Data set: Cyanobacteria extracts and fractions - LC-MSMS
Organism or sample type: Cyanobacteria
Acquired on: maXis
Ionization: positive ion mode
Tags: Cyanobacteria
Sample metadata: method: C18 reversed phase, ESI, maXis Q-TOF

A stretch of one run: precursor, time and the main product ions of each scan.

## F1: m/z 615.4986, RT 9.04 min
strong (>30%): 313.263
medium (5-30%): 173.112 187.129 201.146 267.197 285.209 286.213 314.266 359.249 615.497

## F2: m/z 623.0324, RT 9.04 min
strong (>30%): 477.984 540.005 558.015 623.032
medium (5-30%): 331.945 393.962 413.970 415.968 455.982 475.989

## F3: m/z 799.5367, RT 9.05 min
strong (>30%): 799.537
medium (5-30%): 497.305 498.309 543.291
weak (<5%): 239.221 313.264 499.313 544.292

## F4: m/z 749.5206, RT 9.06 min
strong (>30%): 749.520
medium (5-30%): 493.274 497.305
weak (<5%): 239.223 309.231 313.262 494.278 498.308 499.311

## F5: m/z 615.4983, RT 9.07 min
strong (>30%): 313.263
medium (5-30%): 159.096 187.130 201.147 267.197 285.210 314.268 359.249 364.256 615.497

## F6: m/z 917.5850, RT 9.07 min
strong (>30%): 551.264 552.268 639.282 749.522 917.585
medium (5-30%): 503.241 553.274 640.285 750.526 830.571

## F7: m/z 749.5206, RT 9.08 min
strong (>30%): 749.520
medium (5-30%): 493.273 497.305
weak (<5%): 309.230 313.263 475.320 494.278 495.285 498.310 499.309

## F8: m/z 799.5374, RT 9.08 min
strong (>30%): 799.537
medium (5-30%): 497.306 543.290
weak (<5%): 313.266 339.282 498.312 544.290 634.408 797.549 797.594

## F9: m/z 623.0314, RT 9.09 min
strong (>30%): 477.985 540.003 623.031
medium (5-30%): 393.965 413.970 415.966 455.983 475.990 541.008 558.014

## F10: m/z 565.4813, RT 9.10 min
strong (>30%): 309.231 313.263
medium (5-30%): 105.042 109.075 217.180 235.188 310.235 314.268 547.471 563.503

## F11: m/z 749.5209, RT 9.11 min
strong (>30%): 749.520
medium (5-30%): 493.274 497.305
weak (<5%): 239.222 309.231 313.264 314.269 494.275 498.309 499.314

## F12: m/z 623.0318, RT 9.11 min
strong (>30%): 477.987 540.004 623.031
medium (5-30%): 331.942 393.964 415.966 455.983 475.989 541.009 558.014

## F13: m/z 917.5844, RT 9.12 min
strong (>30%): 551.264 552.268 639.281 749.520 917.585
medium (5-30%): 553.274 640.285 750.524 830.574 915.610

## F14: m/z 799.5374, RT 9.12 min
strong (>30%): 799.536
medium (5-30%): 497.307
weak (<5%): 184.052 313.264 498.308 543.292 544.297 796.571 797.533 797.624

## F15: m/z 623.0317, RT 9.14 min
strong (>30%): 477.986 540.004 623.031
medium (5-30%): 393.964 413.972 415.966 455.983 475.989 541.006 558.014

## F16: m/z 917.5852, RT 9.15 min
strong (>30%): 551.264 552.268 639.282 917.584
medium (5-30%): 553.273 621.272 640.285 749.519 775.537 830.576

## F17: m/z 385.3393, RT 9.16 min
strong (>30%): 97.037 109.038 385.341
medium (5-30%): 109.075 110.042 123.055 149.111 161.111 163.091 367.329

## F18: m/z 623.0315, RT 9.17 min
strong (>30%): 540.004 623.032
medium (5-30%): 331.943 393.962 413.969 415.967 455.983 475.989 477.986 558.015

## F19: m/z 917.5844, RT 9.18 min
strong (>30%): 551.265 552.268 639.282 917.583
medium (5-30%): 553.273 621.272 640.286 775.533 830.575 915.608

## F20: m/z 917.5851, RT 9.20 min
strong (>30%): 551.264 552.269 639.282 917.584
medium (5-30%): 553.273 621.269 640.285 775.540 830.576 915.606

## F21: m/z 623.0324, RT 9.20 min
strong (>30%): 477.985 540.004 623.032
medium (5-30%): 331.945 393.964 413.972 415.966 455.982 475.989 558.015

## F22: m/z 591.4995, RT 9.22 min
strong (>30%): 313.263
medium (5-30%): 95.058 121.076 163.128 177.145 243.196 261.207 310.301 314.266 335.248

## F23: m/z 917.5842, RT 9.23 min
strong (>30%): 551.264 552.267 625.267 639.282 917.585
medium (5-30%): 553.272 621.274 640.286 643.275 775.536

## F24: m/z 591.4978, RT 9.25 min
strong (>30%): 310.299 313.263 327.326
medium (5-30%): 95.057 177.145 243.196 261.205 314.267 335.249 588.505

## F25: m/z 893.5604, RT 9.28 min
strong (>30%): 539.240 540.242
medium (5-30%): 533.215 593.237 594.243 611.253 612.256 615.261 616.257 893.562

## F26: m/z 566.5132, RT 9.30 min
strong (>30%): 264.256
medium (5-30%): 252.256 265.260 278.270 282.267 313.263 484.483 500.479 512.478 530.489

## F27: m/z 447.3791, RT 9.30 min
strong (>30%): 135.057 163.054 165.070
medium (5-30%): 107.059 139.052 166.074 181.066 205.106 429.368 447.377

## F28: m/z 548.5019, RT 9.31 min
strong (>30%): 260.223 264.255 546.504
medium (5-30%): 95.058 265.258 270.267 278.237 282.263 545.493 548.505

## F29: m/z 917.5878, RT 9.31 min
strong (>30%): 915.608
medium (5-30%): 551.263 621.272 639.284 643.276 659.363
weak (<5%): 552.268

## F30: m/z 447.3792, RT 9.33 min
strong (>30%): 135.057 163.055 165.071
medium (5-30%): 107.059 139.052 166.074 181.067 205.109 429.364 430.368

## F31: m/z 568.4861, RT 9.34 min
strong (>30%): 568.486
medium (5-30%): 313.263 566.471
weak (<5%): 95.057 105.042 133.077 239.221 264.256 314.268 551.507

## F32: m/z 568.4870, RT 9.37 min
strong (>30%): 568.486
medium (5-30%): 566.471
weak (<5%): 105.044 121.076 123.093 133.077 145.080 151.090 157.079 264.256

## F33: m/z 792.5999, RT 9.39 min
strong (>30%): 792.600
weak (<5%): 313.264 535.268 626.515 725.520 726.516 789.439 789.552 790.448 790.566

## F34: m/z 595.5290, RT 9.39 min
strong (>30%): 313.262 339.280
medium (5-30%): 95.058 257.237 310.297 314.269 340.283 577.522 592.489 593.493

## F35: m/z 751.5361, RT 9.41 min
strong (>30%): 751.536
medium (5-30%): 495.289 497.305
weak (<5%): 239.222 243.069 311.250 313.263 496.291 498.310 499.312

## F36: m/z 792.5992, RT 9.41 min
strong (>30%): 313.263 792.600
medium (5-30%): 311.246 312.251 314.266 549.485 550.489 725.521 726.527 789.557

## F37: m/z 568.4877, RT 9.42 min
strong (>30%): 311.247 313.262 568.487
medium (5-30%): 237.207 239.222 312.250 314.267 549.486 550.487 566.471

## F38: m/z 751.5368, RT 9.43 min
strong (>30%): 751.536
medium (5-30%): 495.290 497.305
weak (<5%): 239.223 311.247 313.263 496.293 498.310 499.312 523.323

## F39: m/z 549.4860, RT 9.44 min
strong (>30%): 546.498 547.495 549.487
medium (5-30%): 93.043 95.058 107.060 109.074 121.075 135.093 300.277

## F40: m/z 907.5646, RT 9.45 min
strong (>30%): 579.223 629.260 630.263
medium (5-30%): 535.235 580.227 607.256 611.247 628.248 631.267 907.559

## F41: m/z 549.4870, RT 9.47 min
strong (>30%): 135.093 205.142 282.264 459.359 546.497 547.508 549.488
medium (5-30%): 123.091 145.079 147.097

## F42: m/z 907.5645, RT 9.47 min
strong (>30%): 579.223 629.260 630.263
medium (5-30%): 535.234 580.226 581.232 611.250 628.251 631.264 907.566

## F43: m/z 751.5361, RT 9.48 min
strong (>30%): 751.536
medium (5-30%): 495.290 497.305
weak (<5%): 239.223 311.246 313.262 475.322 496.293 498.308 499.314

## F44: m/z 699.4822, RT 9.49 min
strong (>30%): 699.482
medium (5-30%): 613.444 614.447
weak (<5%): 527.406 528.413 615.451

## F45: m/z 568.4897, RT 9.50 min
strong (>30%): 313.263 568.487
medium (5-30%): 311.248 549.485 566.468
weak (<5%): 105.043 107.058 312.252 314.268 550.491

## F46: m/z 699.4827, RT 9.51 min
strong (>30%): 699.482
medium (5-30%): 613.445 614.448
weak (<5%): 527.403 528.409 615.452

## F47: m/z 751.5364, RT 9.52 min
strong (>30%): 751.536
medium (5-30%): 313.264 495.290 497.306
weak (<5%): 239.222 337.264 496.290 498.310 575.501 614.515

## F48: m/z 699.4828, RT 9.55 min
strong (>30%): 699.483
medium (5-30%): 355.064 613.446 614.443 697.561
weak (<5%): 223.045 359.024 527.404 696.477 696.609

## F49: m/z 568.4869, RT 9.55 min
strong (>30%): 568.487
medium (5-30%): 105.042 475.353 566.470
weak (<5%): 159.095 175.128 199.131 217.140 264.255 313.263

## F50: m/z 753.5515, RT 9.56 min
strong (>30%): 753.552
medium (5-30%): 751.536
weak (<5%): 262.239 313.267 495.286 497.305 498.308 687.489

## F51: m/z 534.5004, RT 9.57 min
strong (>30%): 532.485 534.501
weak (<5%): 105.042 253.138 262.239 282.268 464.420 465.425 531.475 532.400

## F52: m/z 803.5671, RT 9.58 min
strong (>30%): 803.570
medium (5-30%): 547.322
weak (<5%): 299.053 497.296 521.314 523.321 548.318 800.563 801.546 801.617

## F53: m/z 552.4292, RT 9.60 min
strong (>30%): 95.057 119.060 121.076 133.077 157.079 159.097 262.239 276.254 460.364 550.626

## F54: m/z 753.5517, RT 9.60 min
strong (>30%): 751.536 753.552
medium (5-30%): 687.497 688.502
weak (<5%): 262.239 313.266 495.293 497.305 498.316 574.541

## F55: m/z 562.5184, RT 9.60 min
strong (>30%): 260.223 560.517
medium (5-30%): 83.056 109.075 261.226 262.236 278.237 284.283 559.380 559.512

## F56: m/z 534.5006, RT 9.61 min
strong (>30%): 532.487 534.501
medium (5-30%): 531.472
weak (<5%): 105.045 253.141 262.239 264.255 464.421 465.424 532.395

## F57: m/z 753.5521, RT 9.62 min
strong (>30%): 753.552
medium (5-30%): 262.240 751.539
weak (<5%): 263.244 423.267 497.305 556.546 574.555 687.499 736.611

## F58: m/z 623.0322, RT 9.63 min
strong (>30%): 477.987 540.003 623.031
medium (5-30%): 313.262 331.944 393.967 415.965 455.984 475.990 558.013

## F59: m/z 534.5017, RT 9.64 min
strong (>30%): 532.485 534.502
medium (5-30%): 264.256
weak (<5%): 105.042 159.094 262.240 464.425 465.424 531.479

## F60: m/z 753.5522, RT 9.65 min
strong (>30%): 753.552
medium (5-30%): 262.240
weak (<5%): 263.243 280.250 353.255 423.268 574.552 687.497 736.612 751.538

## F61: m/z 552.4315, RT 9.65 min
strong (>30%): 119.060 121.075 133.077 145.078 157.080 171.096 197.114 262.238 460.364 550.627

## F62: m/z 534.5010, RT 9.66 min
strong (>30%): 532.487 534.502
medium (5-30%): 464.422
weak (<5%): 105.041 119.063 133.077 145.079 264.254 465.423 531.474

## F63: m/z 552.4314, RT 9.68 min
strong (>30%): 119.059 121.076 145.079 147.094 157.080 159.096 171.096 197.115 209.115 460.365

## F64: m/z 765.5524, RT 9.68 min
strong (>30%): 765.552
medium (5-30%): 497.307 509.306
weak (<5%): 223.048 299.055 313.269 325.263 402.295 498.312 510.308

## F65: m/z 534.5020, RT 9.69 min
strong (>30%): 532.486 534.502
medium (5-30%): 264.256 464.422
weak (<5%): 105.043 121.077 147.094 282.266 465.430 531.474

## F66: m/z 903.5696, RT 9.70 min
strong (>30%): 538.255 565.244 625.267 626.270 903.569
medium (5-30%): 537.248 566.247 607.256 885.558 886.562

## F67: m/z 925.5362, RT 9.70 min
strong (>30%): 525.212 555.186 587.214 588.216 646.228 647.231 648.230
medium (5-30%): 543.223 560.225 629.223

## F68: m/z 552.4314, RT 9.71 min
strong (>30%): 105.043 119.061 145.079 147.095 157.079 159.096 173.113 209.117 460.367 550.626

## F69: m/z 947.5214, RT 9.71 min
strong (>30%): 521.214 543.223 544.225 609.196 610.199 668.211 669.213 821.526
medium (5-30%): 581.202 670.214

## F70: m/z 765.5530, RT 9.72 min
strong (>30%): 765.552
medium (5-30%): 497.305 509.305 510.309
weak (<5%): 225.030 299.053 355.062 402.299 498.314 763.583

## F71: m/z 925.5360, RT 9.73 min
strong (>30%): 525.211 543.223 587.214 588.216 629.225 646.228 647.231 648.232
medium (5-30%): 555.186 560.226

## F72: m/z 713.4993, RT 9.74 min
strong (>30%): 713.499
medium (5-30%): 313.261 627.461 628.464 711.547
weak (<5%): 541.422 629.465 710.532 710.588 711.590

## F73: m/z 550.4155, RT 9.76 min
strong (>30%): 119.061 133.041 133.078 145.078 147.094 157.080 159.096 171.097 185.113 209.115

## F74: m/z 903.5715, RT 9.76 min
strong (>30%): 591.259 592.264 623.286 625.266 903.571
medium (5-30%): 563.265 624.289 630.232 869.562 901.590

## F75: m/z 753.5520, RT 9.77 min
strong (>30%): 753.552
weak (<5%): 283.247 750.517 750.670 751.529

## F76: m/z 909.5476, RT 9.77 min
strong (>30%): 571.215 613.230 614.233 630.232 631.247 632.248 909.554
medium (5-30%): 570.210 580.194 581.205

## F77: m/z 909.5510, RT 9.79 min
strong (>30%): 613.230 614.233 630.233 631.251 632.251 909.555
medium (5-30%): 537.223 570.212 571.218 615.232

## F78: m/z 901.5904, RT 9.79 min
strong (>30%): 591.260 592.265 623.286 901.589
medium (5-30%): 563.265 622.278 624.288 625.267 869.563 870.565

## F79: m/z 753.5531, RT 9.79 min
strong (>30%): 753.554
medium (5-30%): 751.533 751.589
weak (<5%): 496.355 497.296 689.512 750.499 750.524 750.589 750.696

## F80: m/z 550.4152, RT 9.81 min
strong (>30%): 119.060 133.041 133.077 145.079 157.080 159.095 171.096 185.114 203.126 209.115

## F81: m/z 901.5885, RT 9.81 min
strong (>30%): 591.260 592.264 623.287 901.592
medium (5-30%): 531.236 559.233 563.266 622.280 624.289 869.564

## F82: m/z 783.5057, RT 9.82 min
strong (>30%): 783.505
weak (<5%): 403.237 601.370 780.571 781.192 781.586

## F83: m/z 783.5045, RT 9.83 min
strong (>30%): 783.505
weak (<5%): 403.240 601.367 780.579 781.597

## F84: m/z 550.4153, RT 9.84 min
strong (>30%): 119.059 121.076 133.041 133.077 145.078 157.080 159.096 171.097 183.098 203.125

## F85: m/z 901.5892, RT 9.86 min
strong (>30%): 591.259 592.263 623.286 901.589
medium (5-30%): 531.238 563.264 622.278 624.290 869.564 870.565

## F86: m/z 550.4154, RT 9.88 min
strong (>30%): 119.061 133.078 145.079 157.080 159.095 169.081 171.097 183.099 197.115 548.517

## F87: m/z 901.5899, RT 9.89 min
strong (>30%): 591.260 592.263 623.286 901.590
medium (5-30%): 531.237 563.264 622.278 624.289 869.564 870.567

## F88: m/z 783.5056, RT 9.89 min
strong (>30%): 783.505
medium (5-30%): 779.567 780.575 781.576
weak (<5%): 313.264 403.237 497.300 498.309 523.319 524.329

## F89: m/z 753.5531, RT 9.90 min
strong (>30%): 753.551
medium (5-30%): 497.306 498.309
weak (<5%): 239.224 313.263 475.323 499.309 751.575

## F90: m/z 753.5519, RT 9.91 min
strong (>30%): 753.551
medium (5-30%): 497.305 498.309
weak (<5%): 239.223 313.264 499.312 751.583

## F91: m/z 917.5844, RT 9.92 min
strong (>30%): 551.264 552.269 639.282 640.285 917.585
medium (5-30%): 553.272 579.259 607.254 621.270 885.556

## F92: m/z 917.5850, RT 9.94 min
strong (>30%): 551.264 552.269 639.282 917.584
medium (5-30%): 553.273 579.261 607.254 640.285 830.575 885.559

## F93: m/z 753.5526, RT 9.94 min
strong (>30%): 753.552
medium (5-30%): 497.306 498.309
weak (<5%): 239.222 313.263 475.327 499.310

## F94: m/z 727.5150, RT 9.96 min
strong (>30%): 727.514
medium (5-30%): 641.476 642.479
weak (<5%): 313.264 555.435 556.434 643.479 724.649 725.554

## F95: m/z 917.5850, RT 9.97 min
strong (>30%): 551.264 552.269 639.282 917.584
medium (5-30%): 553.273 579.260 607.255 640.284 830.575 885.556

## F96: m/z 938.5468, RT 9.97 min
strong (>30%): 573.234 574.238 660.244 661.247
medium (5-30%): 541.207 575.238 591.245 601.229 662.245 938.547

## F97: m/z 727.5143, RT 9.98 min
strong (>30%): 727.514
medium (5-30%): 641.478 642.484 725.572
weak (<5%): 461.394 558.374 643.486 685.437 724.581 724.649

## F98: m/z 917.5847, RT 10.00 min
strong (>30%): 551.264 639.281 885.557 917.584
medium (5-30%): 552.269 579.258 580.264 607.254 640.285 886.560

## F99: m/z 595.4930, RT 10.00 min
strong (>30%): 595.490
weak (<5%): 257.236 313.262 314.268 339.278 340.285 577.517 578.516 592.493 593.455

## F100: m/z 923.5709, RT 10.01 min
strong (>30%): 537.227 613.243 645.269 646.272 923.571
medium (5-30%): 538.231 641.287 887.564 919.594 920.589

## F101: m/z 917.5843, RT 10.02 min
strong (>30%): 579.259 639.282 640.285 885.558 917.584
medium (5-30%): 552.271 565.242 580.263 607.254 886.560

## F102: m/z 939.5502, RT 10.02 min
strong (>30%): 601.229 602.231
medium (5-30%): 555.186 573.234 603.229 629.224 630.228 660.243 661.247 879.533

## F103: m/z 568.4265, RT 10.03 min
strong (>30%): 105.043 119.060 133.078 145.078 147.095 157.080 159.095 165.107 171.097 444.370

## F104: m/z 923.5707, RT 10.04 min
strong (>30%): 537.224 580.263 581.266 640.285 641.287 645.269 887.564 919.589 920.592 923.571

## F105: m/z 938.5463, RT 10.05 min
strong (>30%): 601.229 602.232
medium (5-30%): 555.186 603.230 628.217 629.223 660.244 661.246 879.532 938.547

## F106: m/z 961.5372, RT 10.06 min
strong (>30%): 579.221 623.212 624.214 651.207 652.210 682.226 683.229
medium (5-30%): 580.223 625.214 684.228

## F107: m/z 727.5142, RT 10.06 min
strong (>30%): 727.514
medium (5-30%): 525.208 630.213 641.480 642.492 677.547 685.432 724.642 725.654
weak (<5%): 313.260

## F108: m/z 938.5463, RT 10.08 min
strong (>30%): 601.229 602.232
medium (5-30%): 555.186 603.230 629.223 660.243 661.246 879.532 880.534 938.546

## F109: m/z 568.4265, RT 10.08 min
strong (>30%): 105.043 119.060 133.078 145.079 147.094 157.079 161.111 171.096 444.369 536.438

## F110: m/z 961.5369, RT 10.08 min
strong (>30%): 579.221 623.211 624.215 651.207 652.209 682.226 683.229
medium (5-30%): 580.224 625.213 684.228

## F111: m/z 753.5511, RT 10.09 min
strong (>30%): 753.550
weak (<5%): 221.144 322.684 497.292 750.563 750.597 750.719 751.526 751.575

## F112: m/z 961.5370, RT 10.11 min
strong (>30%): 579.221 623.212 624.214 651.207 652.210 682.226 683.230
medium (5-30%): 580.224 625.213 684.228

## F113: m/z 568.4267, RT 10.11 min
strong (>30%): 105.043 119.060 121.076 151.090 157.080 171.096 217.143 486.347 565.478 566.474

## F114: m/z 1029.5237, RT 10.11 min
strong (>30%): 623.214 624.213 651.205 682.227 683.233
medium (5-30%): 579.220 625.213 652.209 684.233 961.536

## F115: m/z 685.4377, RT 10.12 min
strong (>30%): 685.437

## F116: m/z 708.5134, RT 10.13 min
strong (>30%): 495.263 551.327 552.331 607.390 608.393 663.455 664.459
medium (5-30%): 439.199 496.267 639.495

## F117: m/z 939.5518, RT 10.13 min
strong (>30%): 601.230 602.231
medium (5-30%): 555.187 603.233 629.226 630.230 660.244 661.250 662.253 939.562

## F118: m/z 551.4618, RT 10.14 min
strong (>30%): 551.463
medium (5-30%): 145.079 459.358 548.516 549.516
weak (<5%): 133.078 201.144 205.140 282.266 300.277
